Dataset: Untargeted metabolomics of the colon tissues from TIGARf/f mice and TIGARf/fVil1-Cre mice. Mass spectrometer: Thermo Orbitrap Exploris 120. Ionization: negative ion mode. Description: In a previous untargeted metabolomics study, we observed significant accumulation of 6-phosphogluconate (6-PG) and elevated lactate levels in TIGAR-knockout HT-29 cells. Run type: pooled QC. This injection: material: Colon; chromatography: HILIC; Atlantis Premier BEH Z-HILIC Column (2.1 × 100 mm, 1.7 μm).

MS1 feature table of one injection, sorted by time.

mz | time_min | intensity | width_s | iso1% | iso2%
232.9247 | 6.82 | 6.5e4 | 70 | - | -
402.9998 | 6.83 | 2.8e4 | 11 | - | -
416.9873 | 6.83 | 2.4e4 | 24 | - | -
133.0143 | 6.83 | 2.5e5 | 5 | - | -
708.2065 | 6.83 | 3.1e4 | 5 | - | -
126.9050 | 6.84 | 1.5e5 | 2 | - | -
520.9852 | 6.84 | 2.6e4 | 26 | - | -
111.0200 | 6.85 | 1.4e5 | 6 | - | -
116.0353 | 6.86 | 2.5e4 | 20 | - | -
78.9590 | 6.86 | 6.9e4 | 5 | - | -
116.9286 | 6.87 | 4.9e5 | 1 | - | -
128.0353 | 6.87 | 4.1e5 | 7 | - | -
154.9474 | 6.87 | 2.3e5 | 1 | - | -
277.9507 | 6.87 | 2.8e4 | 32 | - | -
134.8947 | 6.87 | 1.7e5 | 12 | - | -
115.0037 | 6.87 | 9.1e4 | 15 | - | -
135.0313 | 6.87 | 5.3e4 | 11 | - | -
181.0718 | 6.87 | 2.4e4 | 33 | - | -
256.9611 | 6.87 | 2.8e4 | 30 | - | -
606.9414 | 6.87 | 2.3e4 | 8 | - | -
120.0316 | 6.88 | 1.8e5 | 8 | - | -
101.0608 | 6.88 | 1.4e5 | 4 | - | -
126.9050 | 6.88 | 1.5e5 | 3 | - | -
672.9706 | 6.88 | 5.8e4 | 88 | - | -
632.9519 | 6.88 | 3.6e4 | 9 | - | -
553.9235 | 6.88 | 2.3e4 | 12 | - | -
146.0248 | 6.88 | 2.2e4 | 2 | - | -
381.0087 | 6.89 | 2.8e4 | 10 | - | -
116.9286 | 6.89 | 5.0e5 | 2 | - | -
179.0561 | 6.89 | 4.5e5 | 5 | - | -
154.9474 | 6.89 | 2.2e5 | 2 | - | -
738.9997 | 6.89 | 5.5e4 | 53 | - | -
707.9201 | 6.90 | 3.7e4 | 4 | - | -
707.7766 | 6.90 | 3.3e4 | 1 | - | -
276.9317 | 6.90 | 2.4e4 | 9 | - | -
114.0561 | 6.91 | 1.6e5 | 33 | - | -
754.9731 | 6.91 | 3.6e4 | 8 | - | -
650.9777 | 6.91 | 2.9e4 | 8 | 52 | -
569.9807 | 6.91 | 2.6e4 | 4 | - | -
179.0561 | 6.92 | 4.1e5 | 7 | - | -
154.9474 | 6.92 | 2.3e5 | 2 | - | -
442.9923 | 6.92 | 2.6e4 | 11 | - | -
128.0353 | 6.92 | 3.6e5 | 1 | - | -
444.9844 | 6.93 | 2.3e4 | 10 | - | -
116.9286 | 6.93 | 4.9e5 | 6 | - | -
550.9488 | 6.94 | 4.8e4 | 4 | - | -
314.9687 | 6.94 | 4.0e4 | 28 | - | -
636.0090 | 6.94 | 3.6e4 | 13 | - | -
524.9955 | 6.94 | 2.8e4 | 21 | - | -
821.0025 | 6.94 | 2.7e4 | 11 | - | -
74.0248 | 6.94 | 2.3e5 | 12 | - | -
141.0190 | 6.95 | 4.3e4 | 2 | - | -
128.0353 | 6.96 | 3.9e5 | 2 | - | -
154.9474 | 6.96 | 2.3e5 | 1 | - | -
126.9050 | 6.96 | 1.6e5 | 4 | - | -
390.0001 | 6.97 | 1.1e5 | 106 | - | -
825.9076 | 6.97 | 3.0e4 | 3 | - | -
362.9811 | 6.98 | 3.5e4 | 43 | - | -
485.0029 | 6.98 | 2.7e4 | 43 | - | -
136.0265 | 6.98 | 2.5e4 | 11 | - | -
224.0234 | 6.98 | 2.5e4 | 9 | - | -
128.0353 | 6.99 | 3.8e5 | 3 | - | -
101.0608 | 6.99 | 1.5e5 | 10 | - | -
180.0595 | 6.99 | 4.7e4 | 27 | - | -
126.9050 | 7.00 | 1.6e5 | 3 | - | -
111.0200 | 7.00 | 1.3e5 | 7 | - | -
826.4089 | 7.00 | 2.4e4 | 4 | - | -
657.9998 | 7.00 | 2.9e4 | 7 | - | -
596.9163 | 7.00 | 2.3e4 | 9 | - | -
116.9286 | 7.01 | 5.2e5 | 4 | - | -
470.0324 | 7.01 | 3.1e4 | 28 | - | -
438.9820 | 7.01 | 2.3e4 | 13 | - | -
717.0050 | 7.02 | 3.1e4 | 25 | - | -
882.2250 | 7.02 | 2.2e4 | 5 | - | -
128.0353 | 7.03 | 3.5e5 | 1 | - | -
120.0316 | 7.03 | 1.7e5 | 3 | - | -
591.0248 | 7.04 | 4.3e4 | 71 | - | -
991.8924 | 7.04 | 3.3e4 | 2 | - | -
992.0929 | 7.04 | 2.5e4 | 4 | - | -
170.9785 | 7.04 | 2.4e4 | 29 | - | -
154.9474 | 7.05 | 2.6e5 | 5 | - | -
171.9578 | 7.05 | 2.3e4 | 13 | - | -
133.0143 | 7.05 | 1.6e5 | 2 | - | -
426.0217 | 7.05 | 2.7e4 | 17 | - | -
243.0623 | 7.05 | 2.3e4 | 19 | - | -
116.9286 | 7.06 | 4.8e5 | 1 | - | -
126.9050 | 7.06 | 1.5e5 | 2 | - | -
74.0247 | 7.06 | 2.4e5 | 3 | - | -
78.9590 | 7.06 | 7.2e4 | 21 | - | -
708.2065 | 7.06 | 2.5e4 | 2 | - | -
179.0561 | 7.06 | 4.2e5 | 9 | - | -
128.0353 | 7.06 | 3.8e5 | 3 | - | -
441.1100 | 7.06 | 3.1e4 | 11 | - | -
362.9277 | 7.06 | 2.5e4 | 5 | - | -
116.9286 | 7.07 | 4.4e5 | 2 | - | -
527.9602 | 7.07 | 4.3e4 | 16 | - | -
135.0313 | 7.07 | 4.7e4 | 5 | - | -
549.9428 | 7.08 | 3.4e4 | 11 | - | -
116.9286 | 7.09 | 4.9e5 | 4 | - | -
126.9050 | 7.09 | 1.8e5 | 5 | - | -
493.9936 | 7.09 | 2.7e4 | 5 | - | -
552.0356 | 7.09 | 2.4e4 | 8 | - | -
154.9474 | 7.09 | 2.2e5 | 5 | - | -
505.9786 | 7.09 | 7.2e4 | 22 | - | -
252.4858 | 7.09 | 2.3e4 | 5 | - | -
440.6086 | 7.10 | 6.2e4 | 22 | - | -
91.0302 | 7.10 | 2.3e4 | 14 | - | -
120.0316 | 7.11 | 1.9e5 | 4 | - | -
135.0312 | 7.11 | 5.0e4 | 2 | - | -
116.0717 | 7.11 | 1.2e5 | 5 | - | -
135.0312 | 7.12 | 4.4e4 | 1 | - | -
201.0255 | 7.13 | 4.6e5 | 32 | - | -
73.0295 | 7.13 | 1.3e5 | 7 | - | -
134.8947 | 7.14 | 1.3e5 | 17 | - | -
552.9989 | 7.14 | 4.0e4 | 41 | - | -
154.9474 | 7.15 | 2.3e5 | 1 | - | -
567.0063 | 7.15 | 3.5e4 | 7 | - | -
133.0143 | 7.15 | 1.7e5 | 6 | - | -
120.0316 | 7.16 | 1.7e5 | 4 | - | -
111.0200 | 7.16 | 1.3e5 | 9 | - | -
126.9050 | 7.17 | 1.8e5 | 2 | - | -
566.9232 | 7.18 | 2.2e4 | 42 | - | -
116.9286 | 7.18 | 4.9e5 | 2 | - | -
154.9474 | 7.18 | 2.2e5 | 2 | - | -
133.0143 | 7.19 | 1.5e5 | 22 | - | -
191.0197 | 7.20 | 1.6e5 | 5 | - | -
546.9587 | 7.20 | 3.1e4 | 10 | - | -
317.9432 | 7.20 | 2.4e4 | 12 | - | -
154.9474 | 7.21 | 2.3e5 | 2 | - | -
173.9576 | 7.21 | 2.4e4 | 13 | - | -
119.9470 | 7.21 | 1.2e5 | 28 | - | -
232.9655 | 7.21 | 2.3e4 | 7 | - | -
323.2089 | 7.21 | 2.3e4 | 13 | - | -
179.0561 | 7.22 | 3.6e5 | 10 | - | -
94.9806 | 7.22 | 9.3e4 | 129 | - | -
130.0874 | 7.22 | 1.4e5 | 11 | - | -
111.0200 | 7.22 | 1.3e5 | 8 | - | -
113.0357 | 7.22 | 2.4e4 | 51 | - | -
83.0251 | 7.23 | 5.2e5 | 6 | - | -
360.9701 | 7.23 | 7.6e4 | 32 | - | -
116.9286 | 7.24 | 5.0e5 | 6 | - | -
128.0354 | 7.24 | 3.8e5 | 18 | - | -
126.9050 | 7.24 | 2.0e5 | 8 | - | -
442.9734 | 7.25 | 4.4e4 | 18 | - | -
154.9474 | 7.26 | 2.2e5 | 2 | - | -
172.9579 | 7.26 | 1.6e5 | 28 | - | -
240.8708 | 7.26 | 1.4e5 | 14 | - | -
96.9696 | 7.26 | 6.2e4 | 24 | - | -
191.0197 | 7.27 | 1.4e5 | 4 | - | -
778.9920 | 7.27 | 2.3e4 | 35 | - | -
95.0251 | 7.27 | 2.3e4 | 10 | - | -
234.8722 | 7.27 | 9.4e4 | 13 | - | -
162.8934 | 7.28 | 8.5e4 | 17 | - | -
146.9689 | 7.28 | 6.6e4 | 3 | - | -
159.8939 | 7.28 | 6.5e4 | 12 | - | -
236.8705 | 7.28 | 6.4e4 | 8 | - | -
120.0316 | 7.28 | 1.8e5 | 5 | - | -
158.8931 | 7.28 | 3.8e4 | 11 | - | -
259.0224 | 7.28 | 2.6e4 | 6 | - | -
135.0313 | 7.29 | 5.3e4 | 6 | - | -
239.8715 | 7.29 | 5.5e4 | 10 | - | -
164.8955 | 7.29 | 4.0e4 | 12 | - | -
174.9925 | 7.30 | 2.5e4 | 53 | - | -
160.8927 | 7.30 | 6.1e4 | 13 | - | -
156.8948 | 7.30 | 5.8e4 | 13 | - | -
104.0353 | 7.30 | 2.5e4 | 3 | - | -
161.8941 | 7.31 | 3.6e4 | 14 | - | -
162.9579 | 7.31 | 3.0e4 | 12 | - | -
120.0316 | 7.31 | 1.6e5 | 1 | - | -
78.9590 | 7.31 | 7.2e4 | 27 | - | -
732.9802 | 7.31 | 2.3e4 | 8 | - | -
154.9474 | 7.32 | 2.1e5 | 5 | - | -
119.9470 | 7.32 | 1.3e5 | 12 | - | -
238.8701 | 7.32 | 9.8e4 | 12 | - | -
237.8712 | 7.33 | 9.2e4 | 12 | - | -
242.8728 | 7.33 | 6.0e4 | 11 | - | -
101.0608 | 7.34 | 1.6e5 | 16 | - | -
191.0197 | 7.35 | 1.3e5 | 17 | - | -
120.0316 | 7.36 | 1.7e5 | 3 | - | -
991.6915 | 7.37 | 2.4e4 | 4 | - | -
85.0043 | 7.37 | 2.3e5 | 6 | - | -
126.9050 | 7.37 | 1.9e5 | 4 | - | -
135.0313 | 7.37 | 4.6e4 | 6 | - | -
116.9286 | 7.38 | 4.7e5 | 4 | - | -
154.9474 | 7.38 | 2.2e5 | 2 | - | -
464.9555 | 7.38 | 3.4e4 | 18 | - | -
509.0216 | 7.38 | 9.7e4 | 90 | - | -
93.0094 | 7.38 | 2.6e4 | 9 | - | -
101.0608 | 7.38 | 1.8e5 | 11 | - | -
402.9997 | 7.38 | 2.3e4 | 14 | - | -
120.0316 | 7.39 | 1.7e5 | 3 | - | -
116.9286 | 7.40 | 4.6e5 | 1 | - | -
446.9635 | 7.40 | 2.7e4 | 7 | - | -
111.0200 | 7.41 | 1.2e5 | 5 | - | -
126.9050 | 7.41 | 2.0e5 | 1 | - | -
141.0198 | 7.41 | 3.5e4 | 2 | - | -
116.9286 | 7.42 | 4.5e5 | 2 | - | -
656.9966 | 7.42 | 1.2e5 | 88 | - | -
130.0874 | 7.43 | 1.4e5 | 9 | - | -
154.9474 | 7.43 | 2.1e5 | 3 | - | -
696.9889 | 7.43 | 4.5e4 | 61 | - | -
126.9051 | 7.44 | 2.1e5 | 2 | - | -
120.0316 | 7.44 | 1.6e5 | 2 | - | -
74.0248 | 7.45 | 2.3e5 | 8 | - | -
492.9902 | 7.45 | 1.5e5 | 115 | - | -
219.1755 | 7.45 | 3.0e4 | 15 | - | -
194.9058 | 7.46 | 4.7e5 | 4 | - | -
134.8947 | 7.46 | 1.2e5 | 31 | - | -
116.9286 | 7.47 | 4.6e5 | 5 | - | -
126.9050 | 7.47 | 1.7e5 | 1 | - | -
574.9936 | 7.48 | 1.7e5 | 103 | - | -
218.0064 | 7.48 | 3.1e4 | 2 | - | -
741.9741 | 7.48 | 3.1e4 | 18 | - | -
762.9606 | 7.49 | 2.9e4 | 11 | - | -
121.0156 | 7.49 | 2.7e4 | 25 | - | -
154.9474 | 7.49 | 2.1e5 | 5 | - | -
181.0094 | 7.50 | 4.6e4 | 11 | - | -
471.9202 | 7.50 | 2.3e4 | 18 | - | -
128.0353 | 7.50 | 3.4e5 | 6 | - | -
179.0561 | 7.51 | 3.7e5 | 12 | - | -
555.9735 | 7.51 | 2.4e4 | 6 | - | -
120.0316 | 7.51 | 1.7e5 | 4 | - | -
368.0057 | 7.51 | 2.7e4 | 19 | - | -
156.9442 | 7.51 | 2.6e4 | 8 | - | -
146.9623 | 7.52 | 3.1e4 | 20 | - | -
73.0295 | 7.52 | 1.4e5 | 11 | - | -
114.0561 | 7.53 | 1.5e5 | 25 | - | -
554.0072 | 7.53 | 5.5e4 | 79 | - | -
548.9569 | 7.53 | 4.8e4 | 36 | - | -
194.9058 | 7.53 | 4.4e5 | 2 | - | -
116.9286 | 7.54 | 4.5e5 | 2 | - | -
99.0064 | 7.54 | 9.8e4 | 27 | - | -
85.0043 | 7.54 | 2.6e5 | 12 | - | -
120.0316 | 7.54 | 1.6e5 | 6 | - | -
590.9675 | 7.55 | 7.7e4 | 104 | - | -
139.9846 | 7.55 | 2.3e4 | 15 | - | -
194.9058 | 7.56 | 4.3e5 | 1 | - | -
720.9500 | 7.56 | 3.2e4 | 2 | - | -
472.0037 | 7.57 | 6.6e4 | 94 | - | -
212.0751 | 7.58 | 8.8e4 | 63 | - | -
696.9315 | 7.58 | 3.1e4 | 29 | - | -
227.0741 | 7.58 | 2.4e4 | 5 | - | -
116.9725 | 7.59 | 1.5e5 | 57 | - | -
427.0183 | 7.59 | 1.1e5 | 114 | - | -
179.0561 | 7.60 | 3.2e5 | 4 | - | -
73.0295 | 7.60 | 1.4e5 | 2 | - | -
235.9737 | 7.60 | 2.4e4 | 27 | - | -
116.9286 | 7.61 | 4.3e5 | 2 | - | -
73.0295 | 7.62 | 1.3e5 | 2 | - | -
508.9642 | 7.62 | 5.5e4 | 68 | - | -
194.9058 | 7.62 | 4.0e5 | 8 | - | -
410.9869 | 7.62 | 2.9e5 | 122 | - | -
154.9474 | 7.62 | 2.1e5 | 5 | - | -
156.9123 | 7.62 | 2.5e4 | 69 | - | -
126.9051 | 7.62 | 2.1e5 | 13 | - | -
446.9635 | 7.63 | 2.2e4 | 19 | - | -
630.9599 | 7.63 | 4.7e4 | 35 | - | -
159.9654 | 7.64 | 2.5e4 | 83 | - | -
128.0353 | 7.64 | 3.5e5 | 4 | - | -
179.0561 | 7.65 | 3.3e5 | 2 | - | -
85.0043 | 7.65 | 2.8e5 | 2 | - | -
638.9471 | 7.65 | 2.6e4 | 8 | - | -
184.0102 | 7.66 | 2.9e4 | 6 | - | -
101.0608 | 7.66 | 1.8e5 | 8 | - | -
73.0295 | 7.66 | 1.4e5 | 2 | - | -
450.0089 | 7.66 | 3.2e4 | 66 | - | -
381.0087 | 7.67 | 3.4e4 | 4 | - | -
116.9286 | 7.68 | 4.4e5 | 6 | - | -
128.0353 | 7.68 | 3.3e5 | 6 | - | -
120.0316 | 7.68 | 1.8e5 | 5 | - | -
527.9704 | 7.68 | 2.7e4 | 8 | - | -
680.9576 | 7.68 | 4.9e4 | 31 | - | -
280.9787 | 7.68 | 4.8e4 | 58 | - | -
171.0775 | 7.68 | 2.5e4 | 18 | - | -
134.0472 | 7.69 | 4.8e5 | 3 | - | -
179.0561 | 7.69 | 3.3e5 | 5 | - | -
154.9474 | 7.69 | 2.0e5 | 4 | - | -
345.0150 | 7.70 | 1.7e5 | 120 | - | -
172.9579 | 7.70 | 1.4e5 | 23 | - | -
173.9575 | 7.70 | 2.4e4 | 7 | - | -
119.9470 | 7.71 | 1.4e5 | 18 | - | -
635.0020 | 7.71 | 3.8e4 | 30 | - | -
116.9286 | 7.73 | 4.4e5 | 7 | - | -
124.0074 | 7.74 | 5.5e4 | 4 | - | -
468.9456 | 7.74 | 4.0e4 | 20 | - | -
126.9050 | 7.74 | 2.1e5 | 2 | - | -
85.0043 | 7.75 | 2.6e5 | 9 | - | -
154.9474 | 7.75 | 1.9e5 | 6 | - | -
194.9058 | 7.75 | 3.7e5 | 13 | - | -
146.9621 | 7.75 | 3.3e4 | 15 | - | -
450.9796 | 7.75 | 8.7e4 | 84 | 15 | -
130.0874 | 7.76 | 1.4e5 | 21 | - | -
658.0002 | 7.76 | 2.3e4 | 13 | - | -
128.0354 | 7.76 | 3.3e5 | 5 | - | -
179.0561 | 7.76 | 3.3e5 | 4 | - | -
120.0316 | 7.77 | 2.0e5 | 4 | - | -
93.0094 | 7.77 | 2.7e4 | 9 | - | -
263.0125 | 7.78 | 1.2e5 | 114 | - | -
323.2089 | 7.78 | 2.7e4 | 15 | - | -
134.0472 | 7.79 | 4.8e5 | 5 | - | -
411.9903 | 7.79 | 3.9e4 | 23 | - | -
83.0251 | 7.80 | 5.2e5 | 1 | - | -
74.0247 | 7.80 | 2.3e5 | 18 | - | -
73.0295 | 7.80 | 1.4e5 | 9 | - | -
566.9233 | 7.80 | 2.9e4 | 22 | - | -
486.9732 | 7.80 | 2.3e4 | 31 | - | -
659.9711 | 7.81 | 6.0e4 | 66 | - | -
575.9969 | 7.81 | 3.1e4 | 20 | - | -
101.0608 | 7.83 | 1.7e5 | 9 | - | -
141.0195 | 7.83 | 3.3e4 | 1 | - | -
179.0561 | 7.83 | 2.9e5 | 3 | - | -
119.9470 | 7.84 | 1.6e5 | 7 | - | -
384.9501 | 7.84 | 2.5e4 | 6 | - | -
116.9286 | 7.85 | 4.1e5 | 3 | - | -
699.9063 | 7.85 | 2.5e4 | 9 | - | -
568.9752 | 7.85 | 2.4e4 | 88 | - | -
201.0255 | 7.85 | 4.7e5 | 54 | - | -
74.0247 | 7.85 | 2.3e5 | 7 | - | -
225.9945 | 7.85 | 1.6e5 | 136 | - | -
98.9491 | 7.85 | 1.1e5 | 4 | - | -
577.9681 | 7.85 | 1.1e5 | 69 | - | -
129.0194 | 7.85 | 2.3e4 | 13 | - | -
85.0043 | 7.86 | 2.4e5 | 6 | - | -
593.9419 | 7.86 | 6.5e4 | 63 | - | -
601.9293 | 7.87 | 2.6e4 | 22 | - | -
614.9285 | 7.88 | 3.4e4 | 7 | - | -
126.9051 | 7.88 | 2.3e5 | 3 | - | -
614.9859 | 7.88 | 7.4e4 | 96 | - | -
283.9532 | 7.88 | 3.3e4 | 14 | - | -
179.0561 | 7.90 | 3.1e5 | 5 | - | -
470.9956 | 7.90 | 3.0e4 | 9 | - | -
116.0717 | 7.91 | 1.3e5 | 37 | - | -
215.8377 | 7.91 | 2.3e4 | 11 | - | -
307.9976 | 7.91 | 1.2e5 | 128 | - | -
198.9756 | 7.91 | 2.8e4 | 6 | - | -
126.9050 | 7.92 | 2.0e5 | 1 | - | -
116.0717 | 7.93 | 1.2e5 | 4 | - | -
171.0775 | 7.93 | 2.4e4 | 8 | - | -
114.0561 | 7.94 | 1.5e5 | 9 | - | -
119.9470 | 7.95 | 1.5e5 | 7 | - | -
429.9928 | 7.95 | 6.2e4 | 64 | - | -
179.0561 | 7.96 | 3.0e5 | 6 | - | -
262.9551 | 7.96 | 5.8e4 | 87 | - | -
593.9993 | 7.96 | 3.1e4 | 4 | - | -
442.9922 | 7.96 | 2.6e4 | 15 | - | -
74.0247 | 7.97 | 2.3e5 | 5 | - | -
590.9417 | 7.97 | 2.7e4 | 17 | - | -
120.0316 | 7.97 | 1.7e5 | 5 | - | -
495.9648 | 7.97 | 9.6e4 | 86 | - | -
712.9628 | 7.97 | 3.6e4 | 15 | - | -
98.9491 | 7.98 | 1.1e5 | 5 | - | -
99.0073 | 7.98 | 9.7e4 | 1 | - | -
204.0000 | 7.98 | 2.8e4 | 40 | - | -
116.9286 | 7.98 | 4.1e5 | 3 | - | -
194.9058 | 7.98 | 3.0e5 | 8 | - | -
606.9417 | 7.98 | 2.3e4 | 4 | - | -
111.0200 | 7.99 | 1.3e5 | 53 | - | -
134.0472 | 8.00 | 4.3e5 | 3 | - | -
128.0353 | 8.00 | 3.4e5 | 14 | - | -
126.9050 | 8.00 | 2.2e5 | 6 | - | -
120.0316 | 8.01 | 1.9e5 | 4 | - | -
130.0874 | 8.01 | 1.4e5 | 14 | - | -
511.9962 | 8.01 | 5.4e4 | 29 | - | -
141.0196 | 8.01 | 3.8e4 | 5 | - | -
633.9344 | 8.01 | 3.3e4 | 22 | - | -
474.9780 | 8.01 | 3.3e4 | 34 | - | -
304.2363 | 8.01 | 2.5e4 | 17 | - | -
154.9474 | 8.02 | 2.0e5 | 8 | - | -
114.0561 | 8.02 | 1.2e5 | 2 | - | -
426.9609 | 8.03 | 5.9e4 | 95 | - | -
386.9423 | 8.03 | 5.6e4 | 71 | - | -
184.0102 | 8.03 | 2.2e4 | 11 | - | -
116.9725 | 8.04 | 1.2e5 | 3 | - | -
675.9448 | 8.05 | 4.2e4 | 20 | - | -
116.9286 | 8.05 | 4.0e5 | 3 | - | -
121.0156 | 8.05 | 2.6e4 | 30 | - | -
179.0561 | 8.06 | 2.9e5 | 5 | - | -
328.9843 | 8.07 | 2.3e5 | 113 | - | -
466.9536 | 8.07 | 3.9e4 | 19 | - | -
116.0717 | 8.08 | 1.1e5 | 8 | - | -
598.9548 | 8.08 | 4.7e4 | 22 | - | -
154.9474 | 8.08 | 1.7e5 | 1 | - | -
365.9556 | 8.08 | 3.1e4 | 7 | - | -
141.0134 | 8.09 | 2.4e4 | 10 | - | -
120.0316 | 8.10 | 1.8e5 | 2 | - | -
119.9470 | 8.10 | 1.8e5 | 6 | - | -
141.0196 | 8.10 | 3.4e4 | 2 | - | -
620.9344 | 8.10 | 3.2e4 | 18 | - | -
432.9676 | 8.10 | 2.5e4 | 9 | - | -
194.9058 | 8.10 | 2.9e5 | 6 | - | -
116.9286 | 8.11 | 4.1e5 | 4 | - | -
453.9541 | 8.12 | 5.3e4 | 12 | - | -
699.9061 | 8.12 | 2.2e4 | 17 | - | -
154.9474 | 8.12 | 1.8e5 | 10 | - | -
134.8947 | 8.12 | 1.2e5 | 27 | - | -
532.9829 | 8.12 | 8.5e4 | 80 | - | -
683.9323 | 8.12 | 3.3e4 | 4 | - | -
179.0561 | 8.12 | 2.8e5 | 4 | - | -
114.0561 | 8.12 | 1.3e5 | 6 | - | -
73.0295 | 8.13 | 1.5e5 | 28 | - | -
